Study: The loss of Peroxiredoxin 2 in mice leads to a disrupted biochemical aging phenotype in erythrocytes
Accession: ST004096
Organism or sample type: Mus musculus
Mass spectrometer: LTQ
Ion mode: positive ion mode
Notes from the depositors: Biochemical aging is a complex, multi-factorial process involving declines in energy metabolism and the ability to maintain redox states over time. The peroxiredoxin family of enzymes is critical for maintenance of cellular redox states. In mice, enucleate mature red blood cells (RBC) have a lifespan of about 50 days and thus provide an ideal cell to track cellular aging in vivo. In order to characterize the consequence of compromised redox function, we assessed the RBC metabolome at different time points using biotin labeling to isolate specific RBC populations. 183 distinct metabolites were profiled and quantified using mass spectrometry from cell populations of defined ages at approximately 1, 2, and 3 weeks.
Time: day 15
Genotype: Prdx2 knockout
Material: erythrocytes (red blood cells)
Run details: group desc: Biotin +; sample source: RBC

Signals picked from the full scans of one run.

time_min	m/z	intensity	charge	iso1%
5.46	408.3	4.4e4	-	-
5.46	550.4	3.8e4	-	-
5.46	358.1	3.4e4	-	-
5.46	509.5	3.3e4	-	-
5.46	491.5	2.6e4	-	-
5.46	586.3	2.4e4	-	-
5.46	874.6	2.2e4	-	-
5.46	282.3	2.1e4	-	-
5.46	575.8	1.9e4	-	-
5.46	734.8	1.8e4	-	-
5.46	277.2	1.6e4	-	-
5.47	528.2	7.3e4	-	-
5.47	100.2	6.2e4	-	-
5.47	551.4	5.5e4	-	-
5.47	595.4	5.2e4	1	50
5.47	283.2	4.5e4	-	-
5.47	726.4	4.4e4	-	-
5.47	194.1	4.2e4	-	-
5.47	451.1	3.7e4	-	-
5.47	499.3	3.7e4	-	-
5.47	511.2	3.7e4	-	-
5.47	531.3	3.5e4	-	-
5.47	714.1	2.9e4	-	-
5.47	553.5	2.7e4	-	-
5.47	706.7	2.0e4	-	-
5.47	453.4	6.0e4	-	-
5.47	234.1	6.0e4	-	-
5.47	530.2	4.8e4	-	-
5.47	717.2	4.3e4	-	-
5.47	326.2	4.2e4	-	-
5.47	578.4	3.7e4	-	-
5.47	709.6	3.4e4	-	-
5.47	421.3	3.2e4	-	-
5.47	178.2	3.0e4	-	-
5.47	581.3	2.7e4	-	-
5.47	846.0	2.4e4	-	-
5.47	713.5	2.3e4	-	-
5.47	652.2	2.3e4	-	-
5.47	515.5	2.2e4	-	-
5.47	642.6	2.0e4	-	-
5.47	571.8	1.9e4	-	-
5.48	407.5	6.1e4	-	-
5.48	718.7	5.7e4	1	45
5.48	325.3	5.6e4	-	-
5.48	364.2	4.8e4	-	-
5.48	716.4	4.8e4	-	-
5.48	741.4	4.6e4	-	-
5.48	337.2	4.4e4	-	-
5.48	483.4	4.4e4	-	-
5.48	462.4	4.3e4	-	-
5.48	795.5	4.3e4	1	79
5.48	379.7	3.8e4	-	-
5.48	450.4	3.4e4	-	-
5.48	624.1	3.1e4	-	-
5.48	729.3	3.0e4	-	-
5.48	743.6	2.7e4	-	-
5.48	733.1	2.4e4	-	-
5.48	672.0	2.1e4	-	-
5.48	540.3	1.5e4	-	-
5.49	338.1	5.8e4	-	-
5.49	321.2	5.3e4	-	-
5.49	991.1	3.1e4	-	-
5.49	211.1	2.8e4	-	-
5.49	825.1	2.5e4	-	-
5.49	485.4	2.3e4	-	-
5.49	506.2	1.9e4	-	-
5.49	781.3	1.9e4	-	-
5.49	649.4	3.1e4	-	-
5.49	622.2	3.0e4	-	-
5.49	848.3	2.6e4	-	-
5.49	577.5	2.2e4	-	-
5.49	251.2	2.1e4	-	-
5.49	887.4	1.9e4	-	-
5.49	266.2	1.3e4	-	-
5.49	247.1	1.2e4	-	-
5.50	877.5	7.2e4	-	-
5.50	320.1	3.8e4	-	-
5.50	822.8	2.9e4	-	-
5.50	402.4	2.6e4	-	-
5.50	904.3	2.6e4	-	-
5.50	216.2	2.3e4	-	-
5.50	228.1	2.2e4	-	-
5.50	232.1	1.8e4	-	-
5.50	661.9	1.6e4	-	-
5.50	689.4	1.2e4	-	-
5.51	427.4	7.0e4	-	-
5.51	818.6	2.1e4	-	-
5.51	616.7	1.9e4	-	-
5.51	666.3	1.8e4	-	-
5.51	461.3	1.7e4	-	-
5.51	264.2	1.6e4	-	-
5.51	249.3	1.6e4	-	-
5.51	122.3	1.4e4	-	-
5.52	518.3	7.2e4	1	27
5.52	610.1	5.6e4	-	-
5.52	607.5	4.7e4	-	-
5.52	390.4	4.2e4	-	-
5.52	708.3	3.8e4	-	-
5.52	472.3	3.5e4	-	-
5.52	404.3	2.5e4	-	-
5.52	267.3	2.3e4	-	-
5.52	290.2	2.2e4	-	-
5.52	612.6	2.2e4	-	-
5.52	605.5	2.2e4	-	-
5.52	242.4	2.0e4	-	-
5.52	848.0	2.0e4	-	-
5.52	619.4	1.8e4	-	-
5.52	415.8	1.7e4	-	-
5.52	263.3	1.1e4	-	-
5.52	820.1	3.7e4	1	45
5.52	604.5	3.2e4	-	-
5.52	765.3	3.2e4	-	-
5.52	881.6	2.8e4	-	-
5.52	444.2	2.3e4	-	-
5.52	846.3	2.2e4	-	-
5.52	891.1	2.0e4	-	-
5.52	236.2	2.0e4	-	-
5.52	214.3	1.6e4	-	-
5.52	162.1	1.6e4	-	-
5.52	903.4	1.6e4	-	-
5.52	569.5	1.6e4	-	-
5.52	642.2	1.5e4	-	-
5.52	839.5	1.4e4	-	-
5.52	260.2	1.4e4	-	-
5.52	145.2	1.2e4	-	-
5.53	412.1	5.9e4	-	-
5.53	498.2	3.5e4	-	-
5.53	408.3	3.3e4	-	-
5.53	694.4	3.2e4	-	-
5.53	158.2	2.9e4	-	-
5.53	672.6	2.8e4	-	-
5.53	315.2	2.6e4	-	-
5.53	271.4	2.2e4	-	-
5.53	779.5	2.1e4	-	-
5.53	501.3	2.0e4	-	-
5.53	799.4	1.8e4	-	-
5.53	132.3	1.5e4	-	-
5.53	788.6	1.4e4	-	-
5.53	492.6	1.4e4	-	-
5.53	886.2	1.3e4	-	-
5.53	991.9	1.2e4	-	-
5.54	636.5	6.8e4	1	33
5.54	763.6	6.2e4	-	-
5.54	410.5	5.0e4	-	-
5.54	368.3	4.6e4	-	-
5.54	522.4	4.2e4	1	40
5.54	208.2	3.5e4	-	-
5.54	489.4	3.5e4	-	-
5.54	751.2	3.3e4	-	-
5.54	644.5	2.8e4	-	-
5.54	878.5	2.7e4	1	48
5.54	872.3	2.4e4	-	-
5.54	825.4	2.3e4	-	-
5.54	688.6	2.3e4	-	-
5.54	342.3	2.2e4	-	-
5.54	771.5	2.2e4	-	-
5.54	504.5	2.1e4	-	-
5.54	373.3	2.1e4	-	-
5.54	348.2	2.0e4	-	-
5.54	634.6	1.6e4	-	-
5.54	993.1	1.4e4	-	-
5.54	500.2	1.2e4	-	-
5.54	549.3	1.1e4	-	-
5.54	842.7	1.0e4	-	-
5.54	469.4	5.9e4	-	-
5.54	512.4	4.9e4	1	47
5.54	753.4	4.7e4	-	-
5.54	556.4	4.5e4	-	-
5.54	600.4	4.4e4	1	47
5.54	816.5	4.4e4	-	-
5.54	333.0	3.8e4	-	-
5.54	817.6	3.8e4	-	-
5.54	338.3	3.1e4	-	-
5.54	791.4	2.7e4	-	-
5.54	561.5	2.6e4	-	-
5.54	728.5	2.5e4	-	-
5.54	379.4	2.5e4	-	-
5.54	580.5	2.1e4	-	-
5.54	621.5	1.7e4	-	-
5.54	226.3	1.4e4	-	-
5.54	238.3	1.4e4	-	-
5.54	248.1	1.1e4	-	-
5.54	707.6	1.1e4	-	-
5.55	468.2	7.1e4	-	-
5.55	836.5	4.5e4	1	54
5.55	365.9	4.0e4	-	-
5.55	517.4	3.8e4	-	-
5.55	381.4	3.2e4	-	-
5.55	844.5	1.9e4	-	-
5.56	424.3	5.6e4	-	-
5.56	473.4	3.1e4	1	46
5.56	668.0	2.8e4	-	-
5.56	656.9	1.9e4	-	-
5.56	386.3	1.8e4	-	-
5.56	542.3	1.4e4	-	-
5.56	336.2	6.6e4	-	-
5.56	380.2	5.7e4	-	-
5.56	292.2	5.4e4	-	-
5.56	578.3	3.7e4	-	-
5.56	291.3	2.1e4	-	-
